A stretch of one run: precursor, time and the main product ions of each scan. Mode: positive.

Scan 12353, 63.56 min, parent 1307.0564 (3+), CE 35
1691.982 | 0.042; 1870.584 | 0.039; 1890.129 | 0.045; 1899.913 | 0.036; 1916.138 | 0.033; 1923.664 | 0.035; 1924.911 | 0.825; 1955.639 | 1.000; 1958.905 | 0.094; 1961.441 | 0.069
1967.299 | 0.232; 1968.089 | 0.260; 1976.455 | 0.066; 1978.742 | 0.243; 1979.452 | 0.068; 1984.564 | 0.045; 1989.083 | 0.040; 1994.860 | 0.102

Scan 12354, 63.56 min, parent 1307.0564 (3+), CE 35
1131.360 | 0.053; 1153.678 | 0.040; 1474.025 | 0.050; 1529.131 | 0.042; 1826.736 | 0.228; 1904.744 | 0.048; 1922.281 | 0.135; 1925.830 | 0.374; 1931.073 | 0.052; 1933.766 | 0.054
1935.538 | 0.523; 1940.983 | 0.105; 1962.426 | 0.093; 1967.198 | 0.071; 1969.938 | 0.252; 1977.470 | 0.105; 1980.447 | 1.000; 1990.932 | 0.154

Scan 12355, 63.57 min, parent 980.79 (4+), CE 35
614.898 | 0.277; 626.297 | 0.311; 707.712 | 0.646; 736.897 | 0.548; 818.540 | 0.496; 829.740 | 0.346; 868.083 | 0.267; 933.496 | 0.362; 962.775 | 0.516; 1032.560 | 1.000
1033.656 | 0.264; 1251.672 | 0.493; 1414.679 | 0.391; 1472.858 | 0.370; 1930.561 | 0.319; 1934.912 | 0.299; 1983.549 | 0.328; 1992.829 | 0.629

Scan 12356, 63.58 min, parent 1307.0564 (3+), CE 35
1032.599 | 0.384; 1033.748 | 0.279; 1142.147 | 0.168; 1223.609 | 0.185; 1251.708 | 0.354; 1252.802 | 0.452; 1253.667 | 0.190; 1334.660 | 0.220; 1414.747 | 0.246; 1444.308 | 0.500
1472.765 | 0.266; 1635.935 | 0.242; 1636.884 | 0.183; 1910.083 | 0.260; 1931.790 | 0.244; 1959.178 | 1.000; 1989.025 | 0.349; 1997.880 | 0.240

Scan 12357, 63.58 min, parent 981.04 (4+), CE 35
615.083 | 0.221; 626.243 | 0.306; 707.982 | 0.245; 736.950 | 0.337; 864.559 | 0.282; 963.017 | 0.586; 1032.616 | 1.000; 1033.697 | 0.268; 1142.260 | 0.219; 1228.791 | 0.226
1251.709 | 0.328; 1252.755 | 0.187; 1414.723 | 0.384; 1860.605 | 0.234; 1967.313 | 0.390; 1974.267 | 0.692; 1993.272 | 0.214; 1995.758 | 0.783

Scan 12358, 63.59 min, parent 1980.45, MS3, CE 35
1610.440 | 0.039; 1837.545 | 0.045; 1860.109 | 0.233; 1876.568 | 0.047; 1878.713 | 0.082; 1904.782 | 0.041; 1906.812 | 0.038; 1918.330 | 1.000; 1919.759 | 0.142; 1921.032 | 0.144
1926.793 | 0.729; 1937.168 | 0.786; 1939.384 | 0.058; 1940.486 | 0.090; 1943.181 | 0.157; 1946.826 | 0.139; 1956.849 | 0.034; 1966.753 | 0.181

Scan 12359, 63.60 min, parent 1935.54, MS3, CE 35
1302.620 | 0.056; 1683.086 | 0.034; 1709.158 | 0.036; 1804.008 | 0.179; 1831.127 | 0.034; 1837.528 | 0.205; 1889.508 | 0.053; 1899.347 | 0.039; 1900.451 | 0.034; 1904.915 | 0.156
1905.517 | 0.728; 1913.275 | 1.000; 1915.060 | 0.045; 1929.505 | 0.947

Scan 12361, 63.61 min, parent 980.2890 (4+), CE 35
626.449 | 0.070; 708.071 | 0.076; 736.921 | 0.105; 818.690 | 0.141; 864.453 | 0.077; 962.945 | 0.130; 1019.130 | 0.078; 1032.613 | 0.202; 1142.274 | 0.056; 1252.619 | 0.082
1414.880 | 0.060; 1444.098 | 0.089; 1472.723 | 0.087; 1949.172 | 1.000; 1967.854 | 0.810; 1982.717 | 0.060; 1983.545 | 0.729; 1987.317 | 0.216

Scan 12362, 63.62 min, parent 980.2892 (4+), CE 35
626.239 | 0.164; 736.951 | 0.317; 818.431 | 0.179; 962.194 | 0.212; 1018.996 | 0.209; 1032.623 | 0.524; 1057.676 | 0.191; 1086.190 | 0.249; 1110.052 | 0.244; 1414.870 | 0.257
1824.058 | 0.430; 1894.693 | 0.597; 1910.943 | 0.519; 1931.185 | 0.368; 1954.527 | 0.696; 1955.437 | 1.000; 1989.140 | 0.167; 1991.291 | 0.638

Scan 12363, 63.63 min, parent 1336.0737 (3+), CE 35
1992.068 | 1.000

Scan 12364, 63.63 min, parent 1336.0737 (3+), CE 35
1298.596 | 0.074; 1318.261 | 0.089; 1852.056 | 0.067; 1891.953 | 0.365; 1920.699 | 0.155; 1924.276 | 0.750; 1941.865 | 1.000; 1943.265 | 0.472; 1944.337 | 0.138; 1954.081 | 0.220
1954.815 | 0.119; 1969.499 | 0.060; 1970.288 | 0.061; 1974.099 | 0.086; 1983.029 | 0.383; 1990.116 | 0.278; 1997.484 | 0.082; 1998.948 | 0.494

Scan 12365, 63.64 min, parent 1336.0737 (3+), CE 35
1514.239 | 0.046; 1802.589 | 0.044; 1820.549 | 0.100; 1879.780 | 0.092; 1884.065 | 0.071; 1905.654 | 1.000; 1916.701 | 0.106; 1927.679 | 0.117; 1944.260 | 0.705; 1945.840 | 0.059
1964.796 | 0.105; 1975.648 | 0.053; 1983.300 | 0.049; 1985.907 | 0.042; 1986.822 | 0.718; 1990.179 | 0.057; 1994.007 | 0.482; 1994.978 | 0.537

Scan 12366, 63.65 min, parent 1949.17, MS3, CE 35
1767.141 | 0.115; 1779.416 | 0.055; 1848.420 | 0.036; 1885.642 | 0.032; 1905.974 | 0.044; 1921.872 | 0.115; 1922.673 | 0.089; 1926.346 | 0.034; 1929.866 | 0.129; 1935.564 | 0.053
1939.221 | 0.273; 1943.766 | 1.000; 1947.541 | 0.065

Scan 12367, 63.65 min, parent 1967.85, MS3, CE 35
1863.051 | 0.544; 1881.569 | 0.151; 1889.548 | 0.070; 1906.175 | 0.211; 1910.896 | 0.031; 1920.789 | 0.073; 1929.210 | 0.059; 1931.558 | 0.072; 1932.399 | 0.037; 1936.644 | 0.235
1944.344 | 1.000; 1945.171 | 0.034; 1947.405 | 0.043; 1957.773 | 0.206; 1961.527 | 0.048; 1962.580 | 0.182

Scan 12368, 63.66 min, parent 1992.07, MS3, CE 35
1873.081 | 0.099; 1895.057 | 0.110; 1916.507 | 0.331; 1929.095 | 0.093; 1941.323 | 0.077; 1956.039 | 0.033; 1963.037 | 0.071; 1969.650 | 1.000; 1973.484 | 0.039; 1979.804 | 0.040
1982.451 | 0.039; 1988.083 | 0.056

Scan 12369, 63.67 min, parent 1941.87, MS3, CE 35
1792.247 | 0.052; 1877.775 | 0.049; 1886.001 | 0.054; 1887.470 | 0.035; 1891.439 | 0.482; 1896.094 | 0.030; 1905.685 | 0.065; 1908.893 | 0.041; 1918.411 | 0.498; 1919.431 | 0.072
1923.383 | 0.136; 1926.024 | 0.034; 1928.126 | 1.000; 1935.808 | 0.074

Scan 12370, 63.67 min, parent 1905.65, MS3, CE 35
1757.760 | 0.107; 1785.483 | 0.086; 1818.119 | 0.502; 1831.540 | 0.059; 1839.198 | 0.071; 1840.340 | 0.052; 1843.987 | 0.045; 1845.223 | 0.156; 1846.172 | 0.055; 1853.534 | 0.244
1857.348 | 1.000; 1874.968 | 0.400; 1875.894 | 0.266; 1877.896 | 0.319; 1889.315 | 0.046; 1891.776 | 0.113; 1896.000 | 0.215; 1897.211 | 0.102

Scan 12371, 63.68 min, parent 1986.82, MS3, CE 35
1773.382 | 0.173; 1855.081 | 0.032; 1872.379 | 1.000; 1894.840 | 0.044; 1906.135 | 0.036; 1912.556 | 0.053; 1923.504 | 0.054; 1926.153 | 0.243; 1931.623 | 0.060; 1943.095 | 0.097
1945.134 | 0.101; 1949.533 | 0.059; 1951.912 | 0.073; 1953.940 | 0.373; 1969.007 | 0.183; 1971.858 | 0.146; 1973.281 | 0.631; 1977.812 | 0.192

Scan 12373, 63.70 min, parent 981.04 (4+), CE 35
626.251 | 0.076; 737.009 | 0.083; 890.057 | 0.089; 962.969 | 0.186; 1032.574 | 0.230; 1033.707 | 0.093; 1252.886 | 0.090; 1414.615 | 0.145; 1883.340 | 0.098; 1898.243 | 0.228
1912.302 | 0.076; 1952.950 | 0.096; 1974.228 | 0.238; 1980.404 | 0.174; 1984.822 | 0.346; 1994.175 | 1.000; 1996.365 | 0.150; 1999.013 | 0.081

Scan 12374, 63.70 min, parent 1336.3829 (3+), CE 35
1032.556 | 0.033; 1293.197 | 0.032; 1310.306 | 0.039; 1472.923 | 0.034; 1603.962 | 0.035; 1823.749 | 0.033; 1916.335 | 0.036; 1918.047 | 0.126; 1938.237 | 0.082; 1965.588 | 1.000
1969.132 | 0.151; 1970.931 | 0.082; 1973.687 | 0.038; 1974.727 | 0.055; 1978.020 | 0.097; 1989.710 | 0.066; 1990.477 | 0.667; 1991.543 | 0.561

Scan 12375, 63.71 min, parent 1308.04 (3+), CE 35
1032.563 | 0.067; 1033.528 | 0.067; 1130.959 | 0.082; 1142.437 | 0.049; 1252.510 | 0.051; 1253.234 | 0.097; 1335.002 | 0.049; 1414.711 | 0.060; 1415.801 | 0.056; 1444.021 | 0.066
1444.850 | 0.046; 1472.947 | 0.068; 1835.360 | 0.141; 1908.025 | 0.052; 1946.479 | 0.118; 1966.108 | 0.271; 1981.371 | 1.000; 1999.361 | 0.130

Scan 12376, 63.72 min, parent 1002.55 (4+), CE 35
669.761 | 0.068; 1829.106 | 0.075; 1858.909 | 0.067; 1861.644 | 0.064; 1864.166 | 0.063; 1906.000 | 0.240; 1911.441 | 0.068; 1913.736 | 0.107; 1947.775 | 0.491; 1952.427 | 0.124
1959.806 | 0.066; 1971.184 | 0.125; 1973.243 | 0.762; 1979.070 | 0.089; 1979.919 | 0.704; 1986.489 | 0.302; 1990.406 | 1.000; 1999.496 | 0.948

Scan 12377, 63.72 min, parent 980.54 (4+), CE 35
736.920 | 0.130; 914.703 | 0.131; 962.799 | 0.112; 1032.659 | 0.180; 1414.789 | 0.105; 1472.870 | 0.091; 1847.857 | 0.090; 1867.432 | 0.444; 1899.276 | 0.077; 1914.960 | 1.000
1916.448 | 0.082; 1943.753 | 0.191; 1944.610 | 0.390; 1955.155 | 0.411; 1967.613 | 0.079; 1974.937 | 0.239; 1990.739 | 0.156; 1998.240 | 0.082

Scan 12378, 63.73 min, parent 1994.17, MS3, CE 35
1782.152 | 0.082; 1879.617 | 0.422; 1883.410 | 0.078; 1887.203 | 0.045; 1891.244 | 0.210; 1892.867 | 0.070; 1920.427 | 0.047; 1931.165 | 0.065; 1933.450 | 0.562; 1937.026 | 0.132
1938.975 | 0.140; 1940.640 | 0.046; 1956.765 | 0.053; 1958.732 | 0.121; 1974.679 | 0.062; 1980.232 | 1.000; 1982.917 | 0.538; 1989.220 | 0.066

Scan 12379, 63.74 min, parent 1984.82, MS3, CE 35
1763.358 | 0.159; 1856.118 | 0.092; 1859.917 | 0.121; 1900.651 | 0.154; 1902.771 | 0.070; 1923.334 | 0.372; 1923.967 | 0.154; 1936.386 | 0.475; 1937.760 | 0.208; 1943.440 | 0.125
1953.675 | 0.075; 1956.499 | 0.094; 1958.812 | 0.150; 1966.785 | 0.108; 1972.746 | 0.087; 1974.132 | 0.412; 1979.757 | 0.767; 1982.601 | 1.000

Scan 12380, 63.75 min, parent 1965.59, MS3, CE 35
1788.488 | 0.080; 1861.199 | 0.145; 1865.813 | 0.518; 1868.914 | 0.153; 1871.822 | 0.120; 1896.204 | 0.109; 1897.652 | 0.037; 1913.686 | 0.184; 1915.045 | 0.064; 1937.330 | 0.287
1940.524 | 0.178; 1949.471 | 0.050; 1951.929 | 1.000; 1954.451 | 0.078

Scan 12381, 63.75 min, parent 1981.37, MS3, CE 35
1723.589 | 0.725; 1751.731 | 0.104; 1766.328 | 0.177; 1782.466 | 0.138; 1806.996 | 0.370; 1860.027 | 1.000; 1863.576 | 0.101; 1865.847 | 0.150; 1877.802 | 0.116; 1885.962 | 0.638
1899.110 | 0.106; 1901.066 | 0.209; 1927.174 | 0.151; 1930.106 | 0.252; 1951.376 | 0.215; 1964.728 | 0.184; 1967.827 | 0.635; 1969.972 | 0.179

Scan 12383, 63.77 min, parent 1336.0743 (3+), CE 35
1309.968 | 0.092; 1317.842 | 0.141; 1470.364 | 0.178; 1860.169 | 0.143; 1901.897 | 0.158; 1919.536 | 0.435; 1948.015 | 0.184; 1953.933 | 0.095; 1954.535 | 0.186; 1968.397 | 0.121
1972.226 | 0.146; 1974.002 | 0.304; 1975.897 | 0.438; 1978.894 | 1.000; 1980.464 | 0.115; 1989.344 | 0.246; 1994.672 | 0.173; 1997.654 | 0.140

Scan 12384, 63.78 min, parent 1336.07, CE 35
731.578 | 0.459; 772.363 | 0.512; 773.294 | 0.687; 890.122 | 0.691; 967.213 | 0.515; 1020.690 | 0.277; 1032.677 | 1.000; 1151.808 | 0.353; 1184.597 | 0.341; 1185.542 | 0.460
1246.134 | 0.569; 1284.790 | 0.893; 1306.311 | 0.361; 1307.606 | 0.509; 1308.595 | 0.516; 1310.562 | 0.812; 1319.855 | 0.751; 1321.443 | 0.293

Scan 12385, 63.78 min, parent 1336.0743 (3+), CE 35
1868.086 | 0.161; 1936.186 | 0.099; 1956.509 | 0.827; 1959.356 | 0.273; 1960.285 | 0.259; 1968.905 | 0.192; 1970.065 | 0.182; 1975.033 | 0.065; 1976.606 | 0.159; 1977.315 | 0.060
1978.509 | 1.000; 1982.516 | 0.081; 1987.662 | 0.182; 1991.352 | 0.144; 1993.090 | 0.136; 1995.577 | 0.210; 1996.284 | 0.090; 1999.860 | 0.078

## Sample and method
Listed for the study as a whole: food metagenome, blank sample
Acquired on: LTQ-FT (Thermo Fisher Scientific)
Sample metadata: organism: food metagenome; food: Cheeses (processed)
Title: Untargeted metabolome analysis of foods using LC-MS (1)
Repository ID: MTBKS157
